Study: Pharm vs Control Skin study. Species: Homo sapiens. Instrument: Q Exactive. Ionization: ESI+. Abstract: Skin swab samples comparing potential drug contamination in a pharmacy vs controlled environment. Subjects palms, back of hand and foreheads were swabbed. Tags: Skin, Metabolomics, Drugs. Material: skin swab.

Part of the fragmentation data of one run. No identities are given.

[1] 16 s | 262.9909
major	150.9771
moderate	135.0030	161.0409
minor	82.9451	116.0708	132.9874	143.0193	143.0305	150.0139	155.0186	155.0302	165.9883	173.0413	203.0518

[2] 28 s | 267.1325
major	120.0809	267.1316
moderate	177.0546
minor	50.0548	53.8963	57.0342	75.0788	78.0265	78.0304	84.9466	99.0439	125.0594	139.0499	205.0485	209.1183	224.1254	249.1238

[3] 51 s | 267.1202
major	267.1206
moderate	74.0603	207.0996	249.0868
minor	63.9018	71.0362	78.0416	120.0812	121.0393	166.0861	172.2013	245.7988

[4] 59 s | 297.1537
major	177.0888
minor	86.0201	103.0392	113.1493	237.1213	279.1343	284.3127

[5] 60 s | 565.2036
major	188.0708
moderate	146.0603	205.0975
minor	78.0540	278.1238	312.1963	312.2316	413.8210	517.8902	521.0422

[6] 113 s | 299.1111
major	299.1106
moderate	78.0767	263.0907	281.1360
minor	55.0183	55.0468	70.0171	78.0728	95.0495	99.0442	123.0422	163.0755	197.0808	203.1053	239.1260	260.2339	271.9797

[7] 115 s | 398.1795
major	167.0705
moderate	312.2975
minor	54.0740	78.0759	78.0796	163.8109	312.3337	345.1341

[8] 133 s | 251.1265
major	251.1258
minor	55.9522	81.0703	93.0699	99.0442	109.0650	111.0809	123.0806	125.0600	133.1015	169.1227	173.0962	175.1105	191.1073	233.1175	237.8040	238.1364

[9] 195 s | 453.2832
major	453.2861
minor	54.9154	57.9688	62.9991	78.0932	78.0971	120.9663	177.0564	312.3698	348.0359	403.6582

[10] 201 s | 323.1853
major	323.1834
moderate	85.0650	99.0440	121.1015	123.0804	135.0807	153.0913	163.1120	305.1748
minor	71.0496	81.0703	93.0699	95.0493	95.0856	105.0701	107.0856	109.0649	111.0806	113.0598	119.0858	121.0648	125.0600	125.0965	137.0965	139.0757	145.1012	149.0962	151.0761	159.1167	161.0966	165.0916	245.1546	249.1465	265.1430	269.1550	287.1641

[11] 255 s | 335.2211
major	335.2201
minor	67.0546	81.0698	85.0650	91.8927	93.0702	95.0543	95.0856	99.0439	99.0807	107.0854	109.0650	121.0650	123.0805	125.0963	133.1013	135.0802	135.1168	149.0965	151.1122	161.1327	163.0045	179.1060	195.1686	199.1488	203.9947	243.1730	299.2009	313.7182	316.0105	317.1765	317.2110

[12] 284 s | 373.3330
major	269.2673	270.2703
moderate	268.2637
minor	57.0705	91.8920	254.2474

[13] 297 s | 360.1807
major	149.0600	150.0633
minor	51.9369	63.9218	73.0313	80.8795	105.0341	106.0372	107.0871	138.0637

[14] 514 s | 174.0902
major	174.0903
moderate	92.0370	133.0636
minor	65.0266	78.0119	78.0160	82.9049	88.0362	94.0533	106.0533	111.0556	132.0569	147.0798

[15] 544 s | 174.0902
major	174.0904
moderate	92.0371	133.0636
minor	65.0267	72.0688	77.9860	92.9483	106.0529	111.0559

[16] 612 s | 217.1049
major	80.9481	217.1049
minor	51.0252	90.9770	107.9668	147.0547
